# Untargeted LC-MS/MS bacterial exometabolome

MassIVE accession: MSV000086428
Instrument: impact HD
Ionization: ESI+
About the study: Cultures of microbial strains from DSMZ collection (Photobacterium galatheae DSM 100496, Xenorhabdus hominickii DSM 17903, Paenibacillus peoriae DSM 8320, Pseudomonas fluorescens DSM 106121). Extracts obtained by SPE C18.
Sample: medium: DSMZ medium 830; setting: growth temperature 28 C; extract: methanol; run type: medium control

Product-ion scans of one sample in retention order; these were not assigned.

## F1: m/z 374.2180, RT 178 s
strong (>30%): 86.0494 197.1019 215.1145 243.1128
medium (5-30%): 83.9963 84.0338 102.0117 110.0294 120.0412 129.0277 129.0643 132.0649 143.0820 167.0510 198.1033 216.1166 242.1281 244.1149
weak (<5%): 87.0529 116.0308 244.1466 333.1259

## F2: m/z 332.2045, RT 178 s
strong (>30%): 86.0490 110.0291 120.0415 136.0386 149.0257 173.0985 194.9724
medium (5-30%): 84.0329 98.9313 104.9900 116.9457 129.0656 130.0288 132.0645 137.0420 159.0599 170.0298 174.1022 176.9595 210.9448 212.9885 219.1105

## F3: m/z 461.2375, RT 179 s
strong (>30%): 70.0133 86.0496 120.0412 129.0642 136.0397 157.0643 229.1317
medium (5-30%): 72.0305 84.0333 101.0262 110.0295 143.0826 159.0599 166.0568 169.1028 183.1219 199.1536 201.0968 205.0755 230.1342 263.1197 360.1819

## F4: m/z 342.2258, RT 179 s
strong (>30%): 70.0138 86.0493 183.1203 229.1315
medium (5-30%): 84.0334 153.1055 184.1235 185.1360 199.1537 211.1198 230.1355 245.1647
weak (<5%): 71.0174 72.0302 87.0533 98.0160 110.0292 114.0517 132.0640 181.1041 197.1017 231.1460

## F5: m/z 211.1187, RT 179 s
strong (>30%): 70.0136 98.0163 114.0506 138.0919 154.0401 183.1207 211.1193
medium (5-30%): 71.9933 84.0323 86.0490 110.0177 119.0204 120.0410 127.0473 139.0952 153.0331 155.0450 155.1208 166.0923 194.0898 195.0639 209.1037

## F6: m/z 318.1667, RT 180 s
strong (>30%): 132.0436 144.0453 159.0593 188.0430
medium (5-30%): 84.0332 86.0493 110.0296 120.0422 129.0650 130.0276 142.0295 146.0253 160.0619 170.0298
weak (<5%): 70.0137 133.0461 136.0392 141.0676 145.0480 189.0470 205.0732 301.1394

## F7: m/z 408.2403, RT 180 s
strong (>30%): 86.0492 199.1540
medium (5-30%): 70.0139 83.9955 84.0333 102.0119 110.0293 120.0411 129.0644 136.0397 156.0456 159.0607 165.0230 166.0551 182.0526 200.1574 215.1147 227.1537 231.0900 243.1123 277.0985 295.1487

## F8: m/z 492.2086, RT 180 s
strong (>30%): 136.0394 229.1320
medium (5-30%): 70.0140 120.0411 230.1351 235.1225
weak (<5%): 137.0428 183.1202 236.1258 263.1200 283.1271

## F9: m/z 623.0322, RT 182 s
strong (>30%): 540.0030 623.0323
medium (5-30%): 331.9396 393.9610 413.9690 415.9648 455.9805 457.9775 475.9872 477.9837 541.0048 558.0146
weak (<5%): 120.0417 289.9254 351.9463 353.9441

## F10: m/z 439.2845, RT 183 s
strong (>30%): 229.1316 326.1934
medium (5-30%): 70.0139 86.0495 98.0155 126.0166 183.1209 211.1188 230.1355 327.1971
weak (<5%): 120.0409 167.0870 184.1236 195.0850 212.1218

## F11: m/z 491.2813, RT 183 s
strong (>30%): 136.0391 229.1317
medium (5-30%): 70.0139 230.1348 235.1220
weak (<5%): 86.0492 120.0412 129.0647 137.0422 183.1206 236.1265 263.1217

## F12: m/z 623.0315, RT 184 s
strong (>30%): 540.0037 623.0324
medium (5-30%): 120.0421 331.9409 350.1601 393.9599 413.9680 415.9625 455.9814 475.9887 477.9839 541.0054 558.0147
weak (<5%): 86.0493 129.0636 289.9244 351.9474 353.9432 457.9769 559.0184

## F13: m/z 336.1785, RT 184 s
strong (>30%): 120.0412 143.0824 215.9597
medium (5-30%): 70.0135 84.0329 86.0493 101.9067 110.0293 121.0437 129.0644 136.0400 155.9477 166.0561 177.0719 179.9343 197.9477
weak (<5%): 119.9205 130.0269 132.0647 144.0851 159.0592 292.9677

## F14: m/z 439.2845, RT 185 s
strong (>30%): 229.1317 326.1934
medium (5-30%): 70.0137 86.0493 98.0158 126.0168 183.1204 211.1188 230.1348 327.1964
weak (<5%): 120.0412 167.0867 184.1228 195.0859

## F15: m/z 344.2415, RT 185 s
strong (>30%): 86.0494 185.1364 319.0823
medium (5-30%): 70.0141 72.0303 84.0327 87.0518 104.9897 110.0286 120.0414 130.0269 132.0651 183.1210 186.1396 213.1359 229.1331 231.1478 301.0712
weak (<5%): 129.0648 136.0397 245.1641 320.0880

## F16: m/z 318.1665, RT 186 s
strong (>30%): 132.0434 159.0592
medium (5-30%): 110.0298 130.0278 142.0302 144.0458 160.0623 170.0296 301.1392
weak (<5%): 84.0336 86.0491 117.0165 118.0251 120.0407 129.0643 133.0467 136.0370 143.0353 145.0493 171.0331 214.9970

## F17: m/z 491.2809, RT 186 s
strong (>30%): 86.0493 120.0419 136.0391 229.1321 245.1071
medium (5-30%): 70.0141 84.0330 110.0300 129.0638 137.0446 143.0825 159.0588 183.1185 185.0610 211.1194 213.0982 217.1102 230.1354 235.1209 245.1662 246.1100 263.1208

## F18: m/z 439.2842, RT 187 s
strong (>30%): 183.1203 229.1315 326.1934
medium (5-30%): 70.0141 86.0498 98.0156 126.0167 211.1191 230.1354 327.1969
weak (<5%): 110.0298 120.0415 129.0641 184.1234 195.0856 199.1556 212.1219 231.1452 439.2834

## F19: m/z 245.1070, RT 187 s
strong (>30%): 86.0493 120.0411 154.0404
medium (5-30%): 70.0139 98.0156 103.0113 110.0283 121.0444 126.0404 153.0316 155.0435 172.0805 185.9667 186.8990 217.1098 245.1077
weak (<5%): 84.0335 125.0332 132.0663 157.0542 184.0824 200.9892

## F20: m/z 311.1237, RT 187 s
strong (>30%): 107.0071 120.0413 136.0389 238.1002
medium (5-30%): 70.0133 84.0331 91.0074 103.0110 108.0101 110.0295 112.9936 114.0006 119.0094 121.0443 129.0652 130.0278 137.0424 146.0261 159.0609 177.0723 188.9374 205.0718

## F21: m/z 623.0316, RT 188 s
strong (>30%): 540.0024 623.0321
medium (5-30%): 263.1187 331.9395 378.1562 393.9613 413.9670 415.9637 455.9813 475.9884 477.9837 541.0062 558.0146
weak (<5%): 86.0500 120.0413 264.1232 289.9273 351.9464 353.9413 457.9760 478.9825 559.0168

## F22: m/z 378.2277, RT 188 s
strong (>30%): 86.0492 120.0413 229.1313
medium (5-30%): 70.0133 72.0292 110.0303 121.0453 129.0642 166.0553 172.0862 183.1205 185.1367 217.1097 230.1344 263.1201 279.1529
weak (<5%): 84.0340 136.0386 169.1025 218.1130 245.1077 376.2145

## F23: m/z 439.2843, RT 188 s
strong (>30%): 183.1202 229.1321 326.1938
medium (5-30%): 70.0138 86.0497 98.0158 126.0158 184.1241 211.1191 230.1351 327.1973
weak (<5%): 110.0296 116.0302 120.0413 129.0654 195.0854 199.1547 212.1228 231.1471

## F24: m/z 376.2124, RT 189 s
strong (>30%): 120.0412 217.1103 229.1319
medium (5-30%): 70.0138 86.0495 110.0294 121.0442 172.0846 185.1370 188.0422 230.1337 245.1070 263.1197 279.1539
weak (<5%): 129.0663 132.0435 143.0826 159.0594 183.0853 183.1205 218.1131 376.2123

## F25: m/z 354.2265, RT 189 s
strong (>30%): 86.0492 98.0522 120.0407 144.0449 159.0597 167.1230 195.1216
medium (5-30%): 70.0137 84.0334 110.0302 129.0649 130.0278 132.0440 133.0480 144.0657 146.0262 160.0616 168.1244 170.0285 188.0407 223.1202 257.1666

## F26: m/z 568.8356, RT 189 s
strong (>30%): 230.0910
medium (5-30%): 70.0139 86.0490 129.0644 213.0618 226.0957 231.0916 339.1886 468.2392 469.2473
weak (<5%): 116.0313 120.0411 133.0246 136.0389 183.1204 197.1012 227.0945 229.1316 284.1201 329.1673 399.2495 567.3116

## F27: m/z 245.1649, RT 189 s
strong (>30%): 86.0500 110.0301 120.0401 154.0423 186.8985 197.1026
medium (5-30%): 84.0332 91.0075 103.0114 104.9913 130.0258 141.0691 156.0488 156.9948 157.0552 168.0511 169.1022 170.0668 172.0823 184.0838 185.9672 200.9903

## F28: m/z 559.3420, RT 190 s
strong (>30%): 86.0495 263.1202 297.1398 315.1520 360.1796
medium (5-30%): 70.0143 120.0408 129.0646 136.0401 159.0600 171.0822 173.0972 201.0968 228.1122 229.1321 245.1662 264.1210 269.1439 287.1546 361.1828 400.2438 410.2282

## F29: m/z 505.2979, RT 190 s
strong (>30%): 136.0392 229.1318
medium (5-30%): 70.0137 86.0494 183.1207 230.1348 249.1387
weak (<5%): 137.0418

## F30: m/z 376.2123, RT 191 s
strong (>30%): 120.0412 229.1325
medium (5-30%): 70.0139 72.0297 86.0497 110.0296 121.0448 129.0643 159.0600 166.0547 170.0299 183.1204 185.1361 217.1096 230.1343 245.1095 263.1186 279.1537
weak (<5%): 103.0114 130.0257 132.0440 132.0645

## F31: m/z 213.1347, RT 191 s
strong (>30%): 132.9210 140.1081 150.9348
medium (5-30%): 71.9934 72.0301 72.8877 84.0346 84.9934 86.0494 90.8998 100.0307 110.0289 112.9923 114.0496 115.9631 130.0264 141.1109 148.9394 168.1091 168.9476 185.1371 213.1342

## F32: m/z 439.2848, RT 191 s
strong (>30%): 183.1203 211.1190 229.1316 326.1933
medium (5-30%): 70.0136 86.0496 116.0299 120.0412 126.0174 129.0639 136.0397 185.1366 212.1221 230.1353 327.1979
weak (<5%): 98.0164 110.0301 159.0590 167.0884 184.1228 195.0859 213.1330

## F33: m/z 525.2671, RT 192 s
strong (>30%): 136.0391 263.1198
medium (5-30%): 70.0138 84.0333 86.0495 110.0309 120.0419 129.0649 155.0486 159.0573 169.1033 185.1357 201.0997 215.1148 235.1214 264.1244 371.2308
weak (<5%): 137.0416 156.0452 166.0563 213.1001 286.1587

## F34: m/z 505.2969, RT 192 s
strong (>30%): 136.0391 229.1315
medium (5-30%): 70.0141 86.0499 110.0298 120.0410 183.1187 230.1344 249.1391
weak (<5%): 129.0643 132.0645 137.0426 159.0595 199.0812 201.0968 211.1184 215.1163 227.0802 229.0969 250.1412 277.1359

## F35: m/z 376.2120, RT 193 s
strong (>30%): 120.0411 229.1318
medium (5-30%): 70.0136 86.0495 110.0299 121.0444 129.0650 132.0424 149.0236 159.0606 170.0305 183.1197 185.1368 217.1093 230.1358 245.1062 263.1182
weak (<5%): 72.0297 130.0292 136.0382 166.0552 279.1542

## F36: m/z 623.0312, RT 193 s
strong (>30%): 477.9846 540.0036 623.0319
medium (5-30%): 331.9397 393.9608 413.9693 415.9626 455.9807 475.9878 541.0044 558.0145
weak (<5%): 86.0490 289.9251 351.9458 395.9571 457.9781 478.9842

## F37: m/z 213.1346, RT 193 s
strong (>30%): 132.9209 150.9348 168.9481
medium (5-30%): 72.0304 72.8853 86.0518 90.9007 98.0136 106.9198 110.0287 120.0406 131.9370 138.0906 140.1073 142.9201 148.9410 153.0350 154.0442 167.0336 169.0452 173.9560 185.0441

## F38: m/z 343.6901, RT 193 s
strong (>30%): 70.0141 86.0497 158.0636 183.1203 229.1317
medium (5-30%): 110.0304 120.0421 129.0627 141.0667 155.0489 159.0658 163.0442 168.0496 169.0773 170.0649 184.1243 186.1051 199.1550 211.1201 214.1057 245.1649 311.1693

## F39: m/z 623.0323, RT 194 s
strong (>30%): 540.0032 623.0314
medium (5-30%): 331.9416 393.9622 413.9668 415.9633 455.9815 475.9875 477.9835 541.0079 558.0136
weak (<5%): 289.9266 351.9460 353.9425 457.9768 478.9803

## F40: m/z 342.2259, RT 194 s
strong (>30%): 70.0135 158.0638 183.1209
medium (5-30%): 86.0491 104.9911 110.0297 112.0459 113.0665 120.0399 130.0273 141.0676 143.0372 144.0448 159.0638 168.0499 169.0759 170.0657 185.0793 211.1180 214.1057 229.1300 245.1634

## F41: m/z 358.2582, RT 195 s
strong (>30%): 86.0493 199.1540
medium (5-30%): 70.0129 83.9979 84.0337 87.0527 104.9916 110.0302 120.0423 129.0284 129.0630 130.0302 132.0641 159.0583 163.0437 181.1055 197.1026 245.1640
weak (<5%): 147.0750 156.0435 227.1573 231.0910

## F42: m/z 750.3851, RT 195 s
strong (>30%): 266.1313 284.1435 465.2303
medium (5-30%): 70.0136 157.0648 167.0507 169.1026 182.0518 185.0632 187.0791 258.1389 261.1035 263.1178 267.1347 281.1312 286.1379 326.1561 368.1721 447.2218 466.2315 489.2285 750.3843

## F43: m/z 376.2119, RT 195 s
strong (>30%): 120.0415
medium (5-30%): 70.0141 84.0322 86.0487 110.0298 121.0437 129.0654 159.0591 183.1210 217.1092 219.1262 229.1309 252.9520 292.9712
weak (<5%): 72.0305 116.0311 132.0651 136.0405 165.0223 170.0263 199.0818 245.1060

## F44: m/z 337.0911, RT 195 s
strong (>30%): 110.0294 136.0254 179.9350 197.9480 215.9605
medium (5-30%): 84.0329 86.0488 98.9312 101.9067 116.0298 119.9204 120.0412 129.0646 134.9594 137.9352 148.0267 155.9485 159.0594 204.0975 274.9579 292.9695 337.0895

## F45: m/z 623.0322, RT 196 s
strong (>30%): 540.0027 623.0324
medium (5-30%): 331.9399 393.9615 413.9700 415.9638 455.9806 475.9872 477.9835 541.0066 558.0144
weak (<5%): 351.9494 457.9783 559.0161

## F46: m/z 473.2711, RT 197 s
strong (>30%): 70.0133 217.1102 229.1313
medium (5-30%): 86.0494 110.0302 112.0441 120.0415 127.0486 129.0648 155.0488 159.0588 169.1039 183.1192 200.1125 201.0979 230.1353 245.1082 302.1335 342.1923 410.2420 439.2715 467.2701

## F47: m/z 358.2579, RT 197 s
strong (>30%): 86.0492 110.0301 199.1541
medium (5-30%): 70.0126 83.9959 84.0321 104.9898 120.0403 129.0641 130.0257 132.0429 132.0651 136.0389 141.0644 156.0467 158.0642 163.0422 197.1015 227.1527 245.1673 292.9665 319.0596

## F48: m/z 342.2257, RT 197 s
strong (>30%): 86.0489 110.0290 141.0670 158.0636 183.1204
medium (5-30%): 70.0136 98.0524 104.9905 112.0456 113.0658 120.0406 129.0637 130.0270 144.0460 163.0434 168.0495 169.0758 183.0645 185.0805 214.1065 229.1338 321.1006

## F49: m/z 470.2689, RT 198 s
strong (>30%): 229.1317
medium (5-30%): 70.0140 86.0495 120.0407 127.0492 129.0651 155.0479 183.1204 201.0971 217.1099 230.1351 302.1336 342.1923 410.2386 467.2657
weak (<5%): 136.0403 156.0496 159.0582 226.1301 245.1650 342.6933 404.7221

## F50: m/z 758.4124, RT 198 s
strong (>30%): 344.1689
medium (5-30%): 199.0828 217.1089 227.0798 245.1060 247.1081 268.1470 345.1711 491.2466 588.3023 589.3044 758.4092
weak (<5%): 70.0144 171.0818 228.0817 229.0938 269.1501 326.1572 413.2284 415.2297 471.2213 659.3399

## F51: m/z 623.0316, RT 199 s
strong (>30%): 540.0028 623.0317
medium (5-30%): 331.9396 351.9467 393.9605 413.9677 415.9633 455.9805 475.9880 477.9835 541.0071 558.0145
weak (<5%): 289.9255 353.9434 457.9752

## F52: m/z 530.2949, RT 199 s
strong (>30%): 127.0486 155.0483 229.1321
medium (5-30%): 70.0142 120.0414 230.1351 284.1230 302.1353
weak (<5%): 86.0495 110.0301 128.0514 129.0641 136.0388 156.0504 183.1197 217.1102 245.1070 274.1369 376.2149

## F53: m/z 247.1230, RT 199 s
strong (>30%): 120.0423 174.0970 186.8989
medium (5-30%): 70.0146 83.9977 84.9912 100.0309 103.0118 105.0273 110.0293 112.0445 112.9935 117.0302 121.0448 156.0467 157.0687 171.8772 173.8699 175.1026 187.9645 188.8999 202.1006

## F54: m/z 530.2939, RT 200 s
strong (>30%): 127.0486 155.0486 229.1316
medium (5-30%): 70.0138 86.0494 120.0412 156.0513 183.1209 217.1079 230.1347 284.1224 302.1343
weak (<5%): 110.0289 128.0520 129.0642 136.0400 159.0583 245.1037 274.1352 285.1191 376.2124 399.1923

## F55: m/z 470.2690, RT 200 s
strong (>30%): 70.0135 229.1316
medium (5-30%): 86.0497 120.0414 127.0499 129.0636 132.0431 136.0390 155.0490 162.0577 173.0981 201.0970 205.0703 217.1125 230.1346 240.1368 241.1013 245.1089 302.1393 313.6753 342.1891 410.2448

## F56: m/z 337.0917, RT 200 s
strong (>30%): 197.9471 215.9608
medium (5-30%): 84.0332 86.0504 98.9316 101.9072 110.0294 119.9209 120.0408 129.0647 137.9365 155.9487 177.1099 179.9347 188.0437 216.9627 274.9581 292.9700 337.0928
weak (<5%): 70.0144 159.0602 200.9351

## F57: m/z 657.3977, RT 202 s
strong (>30%): 263.1186 360.1805
medium (5-30%): 171.1193 199.1176 361.1828
weak (<5%): 70.0138 126.0156 129.0638 136.0392 169.1029 197.1010 200.1196 229.1316 264.1236 296.1794 298.1969 362.1845 395.2518 459.2588

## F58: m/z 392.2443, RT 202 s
strong (>30%): 86.0497 120.0415
medium (5-30%): 110.0288 121.0441 129.0647 148.9890 199.1540 233.1409 279.1549
weak (<5%): 70.0150 87.0525 112.0458 115.0457 136.0399 149.0261 156.0478 166.0573 167.0557 197.1016 234.1454 245.1652 292.9662

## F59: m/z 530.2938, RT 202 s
strong (>30%): 155.0483 229.1312
medium (5-30%): 70.0145 86.0489 110.0288 116.0303 120.0414 127.0484 129.0649 130.0273 136.0397 156.0437 159.0604 166.0556 175.0862 183.1213 187.1172 197.1037 227.1527 230.1352 284.1222 302.1361

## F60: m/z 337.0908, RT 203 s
strong (>30%): 197.9473 215.9602
medium (5-30%): 70.0144 84.0315 86.0497 98.9309 101.9060 110.0295 116.9462 119.9209 120.0411 129.0644 130.0276 137.9353 155.9484 179.9354 188.0399 199.9408 216.9645 217.9563 292.9693 337.0873

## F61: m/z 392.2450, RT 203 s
strong (>30%): 120.0413
medium (5-30%): 86.0494 121.0444 233.1425 245.1649
weak (<5%): 234.1454

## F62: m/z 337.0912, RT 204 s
strong (>30%): 197.9475 215.9608
medium (5-30%): 84.0319 86.0462 98.9315 101.9067 110.0302 116.9444 119.9205 120.0409 129.0651 136.0393 137.9356 152.9685 155.9478 170.0278 179.9352 200.9357 217.9576 257.9585 292.9695 337.0912

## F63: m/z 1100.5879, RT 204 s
strong (>30%): 594.3239 595.3264 838.4503 1100.5898
medium (5-30%): 230.0906 263.1180 337.2085 360.1801 365.2079 366.2105 596.3290 609.3436 610.3380 839.4585 871.4769 872.4722
weak (<5%): 70.0132 440.2422 507.2512 604.3127 840.4496 1083.5557
